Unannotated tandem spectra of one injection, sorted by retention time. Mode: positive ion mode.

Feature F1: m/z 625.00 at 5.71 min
• (149.024,33)
• (207.066,27)
• (237.076,45)
• (240.175,100)
• (265.107,49)
• (285.077,28)
• (419.261,49)
• (463.287,73)
• (469.111,81)
• (479.152,66)

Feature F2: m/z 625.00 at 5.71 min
• (149.023,24)
• (207.066,23)
• (237.076,29)
• (240.175,100)
• (265.107,40)
• (285.076,36)
• (419.261,36)
• (463.287,63)
• (469.111,51)
• (479.153,56)

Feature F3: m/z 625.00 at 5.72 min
• (149.023,23)
• (240.175,100)
• (265.107,34)
• (285.076,48)
• (419.261,31)
• (420.235,22)
• (463.287,67)
• (469.111,26)
• (479.153,49)
• (577.394,24)

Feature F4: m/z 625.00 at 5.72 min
• (149.023,28)
• (240.175,100)
• (265.107,33)
• (268.181,27)
• (285.076,66)
• (419.261,28)
• (420.234,31)
• (463.287,73)
• (479.152,43)
• (577.393,30)

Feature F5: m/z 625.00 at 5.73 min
• (149.024,43)
• (240.175,100)
• (252.175,36)
• (265.108,33)
• (285.077,76)
• (420.233,38)
• (463.287,87)
• (479.153,46)
• (577.394,36)
• (582.321,59)

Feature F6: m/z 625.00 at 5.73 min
• (149.023,62)
• (240.175,92)
• (252.175,48)
• (285.076,70)
• (420.233,43)
• (463.288,100)
• (479.153,44)
• (577.394,37)
• (582.321,92)
• (582.823,44)

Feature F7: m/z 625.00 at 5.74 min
• (149.023,67)
• (166.050,43)
• (240.175,66)
• (252.175,41)
• (285.077,37)
• (427.196,33)
• (463.288,74)
• (479.153,31)
• (582.321,100)
• (582.823,52)

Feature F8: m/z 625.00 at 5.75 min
• (149.024,62)
• (166.050,48)
• (240.175,47)
• (252.175,30)
• (315.178,22)
• (427.195,21)
• (463.288,51)
• (479.153,19)
• (582.322,100)
• (582.823,51)

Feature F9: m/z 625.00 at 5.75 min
• (149.024,72)
• (166.050,62)
• (207.066,17)
• (240.175,44)
• (252.175,25)
• (315.178,22)
• (463.287,48)
• (582.322,100)
• (582.823,54)
• (583.325,18)

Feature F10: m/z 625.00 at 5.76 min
• (149.023,98)
• (166.050,95)
• (240.175,56)
• (252.175,33)
• (315.178,32)
• (447.200,29)
• (463.287,62)
• (582.322,100)
• (582.824,53)
• (618.455,24)

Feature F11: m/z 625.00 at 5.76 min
• (138.092,32)
• (149.024,97)
• (166.050,100)
• (240.175,57)
• (315.178,37)
• (447.199,38)
• (463.287,60)
• (582.322,62)
• (582.823,33)
• (618.456,32)

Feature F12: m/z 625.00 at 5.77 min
• (138.091,36)
• (149.024,99)
• (166.050,100)
• (240.175,72)
• (252.175,37)
• (315.178,52)
• (447.200,57)
• (463.288,69)
• (582.323,39)
• (618.457,40)

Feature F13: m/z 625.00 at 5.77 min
• (138.091,40)
• (149.024,100)
• (166.050,97)
• (240.175,100)
• (252.175,52)
• (315.178,81)
• (442.245,34)
• (447.199,94)
• (463.288,94)
• (618.457,45)

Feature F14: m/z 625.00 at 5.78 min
• (149.023,66)
• (166.050,55)
• (210.129,28)
• (229.048,32)
• (240.175,100)
• (252.175,52)
• (315.178,91)
• (442.245,29)
• (447.199,100)
• (463.287,90)

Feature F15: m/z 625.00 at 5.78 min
• (149.023,42)
• (166.051,24)
• (207.065,23)
• (229.048,30)
• (240.175,84)
• (244.206,23)
• (252.175,44)
• (315.178,79)
• (447.199,100)
• (463.287,78)

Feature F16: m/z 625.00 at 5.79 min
• (149.024,22)
• (224.143,19)
• (229.047,21)
• (240.175,56)
• (244.206,23)
• (252.175,33)
• (315.178,63)
• (447.199,100)
• (448.202,20)
• (463.288,60)

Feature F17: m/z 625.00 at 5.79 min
• (149.023,17)
• (224.144,13)
• (229.048,14)
• (240.175,37)
• (244.206,22)
• (252.175,23)
• (315.178,50)
• (447.199,100)
• (448.203,22)
• (463.288,50)

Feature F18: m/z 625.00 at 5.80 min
• (221.128,15)
• (222.128,20)
• (240.175,30)
• (244.207,21)
• (252.175,18)
• (303.207,21)
• (315.178,35)
• (447.199,100)
• (448.203,22)
• (463.288,40)

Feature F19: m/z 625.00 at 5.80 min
• (221.128,27)
• (222.128,46)
• (240.175,31)
• (244.206,27)
• (303.207,39)
• (315.178,32)
• (447.199,100)
• (448.203,22)
• (463.288,40)
• (604.334,25)

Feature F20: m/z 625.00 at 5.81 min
• (221.128,48)
• (222.128,100)
• (240.174,44)
• (244.206,35)
• (303.207,72)
• (315.178,31)
• (447.199,95)
• (463.287,43)
• (604.334,48)
• (604.836,26)

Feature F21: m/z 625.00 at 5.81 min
• (221.128,40)
• (222.128,100)
• (223.132,22)
• (240.175,31)
• (244.206,22)
• (303.207,59)
• (447.199,38)
• (463.287,27)
• (604.334,48)
• (604.836,25)

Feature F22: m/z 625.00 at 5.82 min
• (221.128,34)
• (222.128,100)
• (223.132,22)
• (240.175,25)
• (244.206,18)
• (303.207,53)
• (463.288,22)
• (513.136,19)
• (604.335,49)
• (604.836,26)

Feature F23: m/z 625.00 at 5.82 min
• (221.128,32)
• (222.128,100)
• (223.132,22)
• (240.175,25)
• (244.206,21)
• (303.207,47)
• (463.287,22)
• (513.137,24)
• (604.334,49)
• (604.836,26)

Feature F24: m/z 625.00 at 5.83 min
• (221.128,29)
• (222.128,100)
• (223.132,22)
• (240.175,31)
• (244.206,33)
• (303.207,42)
• (463.287,24)
• (513.137,35)
• (604.335,42)
• (604.836,22)

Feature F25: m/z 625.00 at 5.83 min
• (221.128,27)
• (222.128,100)
• (240.175,49)
• (244.206,59)
• (252.175,25)
• (303.207,38)
• (463.287,31)
• (507.314,30)
• (513.137,45)
• (604.334,36)

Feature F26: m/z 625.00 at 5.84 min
• (149.023,36)
• (222.128,92)
• (229.048,46)
• (240.175,88)
• (244.206,100)
• (246.243,61)
• (252.175,43)
• (463.287,51)
• (507.314,53)
• (513.137,54)

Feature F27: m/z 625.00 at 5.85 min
• (149.024,39)
• (222.128,51)
• (229.048,54)
• (240.175,100)
• (244.207,100)
• (246.243,75)
• (252.175,46)
• (435.127,39)
• (463.286,47)
• (507.313,60)

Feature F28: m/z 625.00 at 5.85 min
• (149.023,42)
• (221.075,55)
• (229.048,51)
• (240.175,100)
• (244.206,80)
• (246.243,71)
• (252.175,51)
• (435.126,36)
• (463.288,44)
• (507.313,63)

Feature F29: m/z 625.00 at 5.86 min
• (149.024,51)
• (177.049,43)
• (221.075,76)
• (229.048,45)
• (240.175,100)
• (244.206,69)
• (246.243,61)
• (252.175,66)
• (463.288,46)
• (507.314,77)

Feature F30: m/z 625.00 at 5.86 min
• (149.024,59)
• (177.048,48)
• (207.066,45)
• (221.075,89)
• (240.175,99)
• (244.206,67)
• (252.175,86)
• (463.288,52)
• (507.314,100)
• (519.278,47)

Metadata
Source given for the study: cover crops
Study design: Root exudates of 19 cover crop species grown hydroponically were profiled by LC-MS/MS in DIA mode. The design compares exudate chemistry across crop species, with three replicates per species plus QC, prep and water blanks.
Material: root exudate
Setting: hydroponic
Method: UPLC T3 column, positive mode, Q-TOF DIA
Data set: CoverCrop RootExudates LCMS/MS DIA
